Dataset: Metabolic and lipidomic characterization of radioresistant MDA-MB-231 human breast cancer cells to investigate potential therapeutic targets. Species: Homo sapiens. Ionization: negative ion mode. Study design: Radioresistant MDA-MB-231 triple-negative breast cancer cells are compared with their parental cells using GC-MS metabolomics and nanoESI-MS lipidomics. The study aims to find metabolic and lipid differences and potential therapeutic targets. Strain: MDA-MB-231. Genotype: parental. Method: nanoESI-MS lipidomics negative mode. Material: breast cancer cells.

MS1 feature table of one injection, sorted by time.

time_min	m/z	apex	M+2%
0.95	631.0	2.4e3	-
0.95	838.5	2.3e3	-
0.95	776.8	2.2e3	-
0.96	594.9	3.9e3	-
0.96	887.6	5.5e3	-
0.96	610.8	5.5e3	-
0.96	534.2	2.8e3	-
0.96	774.4	2.2e3	-
0.96	611.9	4.2e3	-
0.96	591.0	3.1e3	-
0.96	630.2	2.3e3	-
0.96	558.1	3.5e3	-
0.96	808.6	3.4e3	-
0.96	837.6	2.9e3	-
0.96	632.0	2.6e3	-
0.96	820.5	2.2e3	-
0.96	614.0	3.7e3	-
0.96	540.2	3.1e3	-
0.96	551.1	3.0e3	-
0.96	775.5	2.7e3	-
0.96	600.1	2.4e3	-
0.97	762.2	2.6e3	-
0.97	792.4	2.2e3	-
0.97	511.1	4.7e3	-
0.97	888.6	3.8e3	-
0.97	537.8	3.6e3	-
0.97	818.4	3.5e3	-
0.97	630.2	3.2e3	-
0.97	511.9	2.2e3	-
0.97	838.5	2.1e3	-
0.97	834.4	3.1e3	-
0.97	591.6	3.0e3	-
0.97	591.3	2.7e3	-
0.97	863.2	2.6e3	-
0.97	552.4	2.5e3	-
0.97	1068.7	2.3e3	-
0.97	722.5	2.2e3	-
0.97	783.8	3.3e3	-
0.97	640.1	3.0e3	-
0.97	569.2	2.7e3	-
0.97	746.6	2.3e3	-
0.97	863.6	5.0e3	-
0.97	718.6	4.4e3	-
0.97	539.4	3.9e3	-
0.97	582.2	3.9e3	-
0.97	550.2	3.4e3	-
0.97	534.4	3.2e3	-
0.97	577.3	3.2e3	-
0.97	606.4	2.7e3	-
0.97	834.9	2.6e3	-
0.97	762.7	2.3e3	-
0.97	774.5	2.3e3	-
0.97	1064.5	2.2e3	-
0.98	583.6	3.7e3	-
0.98	618.1	3.5e3	-
0.98	886.8	3.2e3	-
0.98	632.3	2.7e3	-
0.98	633.0	2.3e3	-
0.98	750.6	2.1e3	-
0.98	565.8	5.4e3	-
0.98	612.4	4.6e3	-
0.98	607.1	3.6e3	-
0.98	634.2	2.5e3	-
0.98	509.1	5.5e3	-
0.98	567.1	4.2e3	-
0.98	540.2	3.4e3	-
0.98	581.9	3.4e3	-
0.98	593.3	3.4e3	-
0.98	759.2	3.3e3	-
0.98	1012.6	2.9e3	-
0.98	1063.7	2.6e3	-
0.98	626.1	2.4e3	-
0.98	761.3	4.8e3	-
0.98	789.3	4.5e3	-
0.98	593.1	3.0e3	-
0.98	812.4	2.2e3	-
0.99	591.3	3.3e3	-
0.99	624.0	2.2e3	-
0.99	609.3	4.5e3	-
0.99	558.3	4.1e3	-
0.99	617.3	3.4e3	-
0.99	598.2	3.0e3	-
0.99	718.8	2.8e3	-
0.99	808.6	3.7e3	-
0.99	552.2	3.7e3	-
0.99	607.5	3.5e3	-
0.99	559.6	3.2e3	-
0.99	806.5	2.8e3	-
0.99	639.6	2.5e3	-
0.99	628.2	2.1e3	-
0.99	560.7	5.4e3	-
0.99	560.4	4.6e3	-
0.99	889.5	2.5e3	-
0.99	512.1	2.4e3	-
0.99	862.6	2.3e3	-
0.99	835.5	5.5e3	-
0.99	596.2	5.5e3	-
0.99	539.1	5.0e3	-
0.99	508.8	4.0e3	-
0.99	790.4	3.8e3	-
0.99	578.8	2.2e3	-
1.00	592.3	4.1e3	-
1.00	613.3	3.0e3	-
1.00	600.0	2.8e3	-
1.00	613.5	2.3e3	-
1.00	1041.5	2.1e3	-
1.00	785.1	4.8e3	-
1.00	509.4	4.4e3	-
1.00	607.8	3.3e3	-
1.00	567.3	4.3e3	-
1.00	590.4	3.2e3	-
1.00	808.5	3.2e3	-
1.00	810.4	2.4e3	-
1.00	608.5	5.3e3	-
1.00	583.8	5.0e3	-
1.00	589.1	3.2e3	-
1.00	556.7	3.2e3	-
1.00	553.2	2.2e3	-
1.00	888.6	3.3e3	-
1.00	588.8	3.2e3	-
1.00	784.5	2.9e3	-
1.00	719.6	2.8e3	-
1.00	805.6	2.4e3	-
1.00	548.2	2.1e3	-
1.01	758.1	3.7e3	-
1.01	511.4	3.6e3	-
1.01	617.0	3.2e3	-
1.01	818.7	3.2e3	-
1.01	578.6	3.2e3	-
1.01	552.4	2.8e3	-
1.01	592.1	4.3e3	-
1.01	759.4	3.9e3	-
1.01	631.0	3.1e3	-
1.01	805.5	2.8e3	-
1.01	611.2	4.7e3	-
1.01	809.4	3.3e3	-
1.01	597.0	3.2e3	-
1.01	569.2	3.0e3	-
1.01	762.3	2.4e3	-
1.02	608.2	5.1e3	-
1.02	611.8	4.1e3	-
1.02	883.5	2.3e3	-
1.02	814.5	2.2e3	-
1.02	833.7	2.7e3	-
1.02	552.2	3.2e3	-
1.02	632.3	2.6e3	-
1.02	639.8	2.6e3	-
1.02	1067.5	2.4e3	-
1.02	582.8	5.5e3	-
1.02	582.4	4.5e3	-
1.02	836.5	3.7e3	-
1.02	861.6	2.9e3	-
1.02	579.3	2.8e3	-
1.02	773.6	2.1e3	-
1.02	719.6	3.0e3	-
1.02	549.7	2.5e3	-
1.02	747.2	2.3e3	-
1.03	511.1	4.7e3	-
1.03	558.6	4.5e3	-
1.03	808.7	3.1e3	-
1.03	836.6	3.0e3	-
1.03	1040.6	2.6e3	-
1.03	1062.5	2.5e3	-
1.03	832.2	2.4e3	-
1.03	508.5	2.3e3	-
1.03	791.6	2.2e3	-
1.03	578.1	4.9e3	-
1.03	614.0	3.4e3	-
1.03	632.0	2.8e3	-
1.03	862.6	2.5e3	-
1.03	844.4	2.1e3	-
1.03	863.8	4.1e3	-
1.03	510.8	4.1e3	-
1.03	718.5	3.9e3	-
1.03	560.0	3.8e3	-
1.03	550.3	3.7e3	-
1.03	615.6	3.4e3	-
1.03	534.2	3.3e3	-
1.03	556.4	2.2e3	-
1.03	761.1	4.0e3	-
1.03	596.3	5.6e3	-
1.03	587.5	5.3e3	-
1.03	568.2	5.0e3	-
1.03	534.4	3.5e3	-
1.03	835.3	2.9e3	-
1.03	622.8	2.8e3	-
1.03	510.4	2.7e3	-
1.03	631.0	2.7e3	-
1.03	1066.6	2.6e3	-
1.03	624.1	2.4e3	-
1.03	764.5	2.2e3	-
1.03	1069.0	2.2e3	-
1.04	818.4	4.1e3	-
1.04	606.7	3.9e3	-
1.04	861.6	3.3e3	-
1.04	597.8	2.4e3	-
1.04	578.1	5.1e3	-
1.04	886.7	3.6e3	-
1.04	783.8	3.3e3	-
1.04	757.9	3.2e3	-
1.04	549.2	2.5e3	-
1.04	539.0	5.4e3	-
1.04	612.2	4.0e3	-
1.04	589.1	3.4e3	-
1.04	615.2	2.9e3	-
1.04	576.4	2.8e3	-
1.04	792.4	2.2e3	-
1.04	595.0	5.6e3	-
1.04	611.0	4.9e3	-
1.04	592.4	4.0e3	-
1.04	1065.8	2.9e3	-
1.04	640.0	2.7e3	-
1.04	512.2	2.2e3	-
1.04	643.1	2.1e3	-
1.05	610.3	5.4e3	-
1.05	807.8	4.9e3	-
1.05	718.6	4.0e3	-
1.05	594.8	3.8e3	-
1.05	589.4	3.1e3	-
1.05	889.6	2.5e3	-
1.05	593.3	4.0e3	-
1.05	550.0	3.5e3	-
1.05	602.1	2.4e3	-
1.05	550.8	2.2e3	-
1.05	887.6	5.3e3	-
1.05	579.0	3.4e3	-
1.05	570.2	2.4e3	-
1.05	831.7	2.2e3	-
1.05	634.1	2.1e3	-
1.05	533.5	2.1e3	-
1.05	863.6	5.2e3	-
1.05	538.1	5.1e3	-
1.05	592.1	4.5e3	-
1.05	791.4	2.8e3	-
1.05	642.1	2.8e3	-
1.05	576.1	3.7e3	-
1.05	630.7	2.6e3	-
1.05	810.6	2.5e3	-
1.06	610.7	5.5e3	-
1.06	568.1	5.5e3	-
1.06	808.6	3.7e3	-
1.06	580.3	3.6e3	-
1.06	836.5	3.3e3	-
1.06	716.6	2.1e3	-
1.06	567.2	4.2e3	-
1.06	540.1	2.8e3	-
1.06	1083.1	2.3e3	-
1.06	588.1	4.5e3	-
1.06	790.5	3.6e3	-
1.06	810.0	2.6e3	-
1.06	833.7	2.6e3	-
1.06	722.6	2.5e3	-
1.06	644.0	2.2e3	-
1.06	1012.4	2.1e3	-
1.06	863.3	2.7e3	-
1.06	719.4	2.4e3	-
1.06	837.5	2.3e3	-
1.06	589.9	4.0e3	-
1.06	1067.1	2.4e3	-
1.06	621.5	2.2e3	-
1.07	578.2	5.0e3	-
1.07	819.4	3.0e3	-
1.07	633.0	2.7e3	-
1.07	719.6	2.5e3	-
1.07	832.6	2.3e3	-
1.07	549.0	2.3e3	-
1.07	484.1	2.1e3	-
1.07	750.5	2.1e3	-
1.07	748.5	4.9e3	-
1.07	557.0	4.0e3	-
1.07	758.4	3.1e3	-
1.07	816.5	2.3e3	-
1.07	746.5	2.2e3	-
1.07	538.1	4.8e3	-
1.07	567.4	3.4e3	-
1.07	612.9	3.4e3	-
1.07	888.6	2.9e3	-
1.07	507.0	2.2e3	-
1.07	557.0	4.2e3	-
1.07	591.5	3.5e3	-
1.07	784.7	3.2e3	-
1.07	758.9	2.7e3	-
1.07	864.6	2.7e3	-
1.07	810.6	2.4e3	-
1.08	608.1	5.4e3	-
1.08	784.9	2.8e3	-
1.08	626.1	2.8e3	-
1.08	806.0	2.1e3	-
1.08	641.9	2.3e3	-
1.08	1066.7	2.1e3	-
1.08	595.0	5.4e3	-
1.08	759.7	4.3e3	-
1.08	550.2	4.1e3	-
1.08	582.7	4.0e3	-
1.08	534.1	3.3e3	-
1.08	551.3	3.3e3	-
1.08	861.6	3.1e3	-
1.08	648.2	2.7e3	-
1.08	616.1	5.6e3	-
1.08	582.3	4.9e3	-
1.08	587.5	4.8e3	-
1.08	596.5	3.6e3	-
1.08	580.0	3.4e3	-
1.08	1042.6	2.5e3	-
1.08	635.1	2.1e3	-
1.08	567.6	4.1e3	-
1.08	612.1	4.1e3	-
1.08	835.8	4.1e3	-
1.08	590.3	3.4e3	-
1.08	559.8	3.1e3	-
1.08	774.6	2.7e3	-
1.08	606.4	2.5e3	-
1.09	835.6	4.9e3	-
1.09	790.6	2.8e3	-
1.09	819.6	2.5e3	-
1.09	539.0	5.5e3	-
1.09	622.0	2.6e3	-
1.09	595.4	5.4e3	-
1.09	612.4	5.0e3	-
1.09	834.5	2.6e3	-
1.09	558.3	4.5e3	-
1.09	790.4	3.8e3	-
1.09	616.9	3.0e3	-
1.09	510.4	2.9e3	-
1.09	615.5	2.8e3	-
1.09	606.1	2.3e3	-
1.09	601.1	2.1e3	-
1.09	609.9	4.9e3	-
1.09	762.3	2.5e3	-
1.09	1038.6	2.3e3	-
1.10	785.2	5.3e3	-
1.10	590.0	3.6e3	-
1.10	569.2	2.8e3	-
1.10	614.4	2.5e3	-
1.10	642.2	2.3e3	-
1.10	863.6	4.5e3	-
1.10	1038.3	2.2e3	-
1.10	761.3	5.0e3	-
1.10	607.9	4.3e3	-
1.10	640.1	3.9e3	-
1.10	568.9	2.7e3	-
1.10	776.6	2.5e3	-
1.10	619.2	2.3e3	-
1.10	1068.8	2.2e3	-
1.10	833.6	2.9e3	-
1.11	610.8	4.9e3	-
1.11	818.5	3.5e3	-
1.11	757.8	3.3e3	-
1.11	1068.5	2.3e3	-
1.11	561.7	5.3e3	-
1.11	590.6	2.4e3	-
1.11	507.1	2.2e3	-
1.11	820.5	2.1e3	-
1.11	596.2	5.3e3	-
1.11	578.0	4.7e3	-
1.11	615.3	3.0e3	-
1.11	1040.4	3.0e3	-
1.11	540.0	2.9e3	-
1.11	722.5	2.3e3	-
1.11	758.3	3.5e3	-
1.11	774.7	3.3e3	-
1.11	532.9	2.5e3	-
1.11	592.1	5.1e3	-
1.11	863.8	4.0e3	-
1.11	593.4	3.8e3	-
1.11	591.3	3.5e3	-
1.11	508.5	3.1e3	-
1.11	889.6	3.0e3	-
1.12	835.6	5.2e3	-
1.12	539.2	4.9e3	-
1.12	761.5	4.4e3	-
1.12	567.9	4.1e3	-
1.12	580.4	3.6e3	-
1.12	576.0	3.2e3	-
1.12	581.0	2.7e3	-
1.12	600.3	2.6e3	-
1.12	757.4	2.2e3	-
1.12	612.0	4.5e3	-
1.12	534.3	4.1e3	-
1.12	587.8	3.6e3	-
1.12	618.2	3.4e3	-
1.12	579.1	2.9e3	-
1.12	617.7	2.6e3	-
1.12	883.6	2.4e3	-
1.12	623.2	2.4e3	-
1.12	558.7	5.1e3	-
1.12	550.2	3.4e3	-
1.12	597.2	3.0e3	-
1.12	1012.6	2.5e3	-
1.12	569.4	2.5e3	-
1.12	589.5	2.3e3	-
1.12	512.0	2.2e3	-
1.12	611.1	5.5e3	-
1.12	590.1	4.1e3	-
1.12	1040.5	2.8e3	-
1.12	606.3	2.7e3	-
1.12	581.5	2.2e3	-
1.12	581.6	2.1e3	-
1.12	588.0	4.1e3	-
1.12	632.7	2.2e3	-
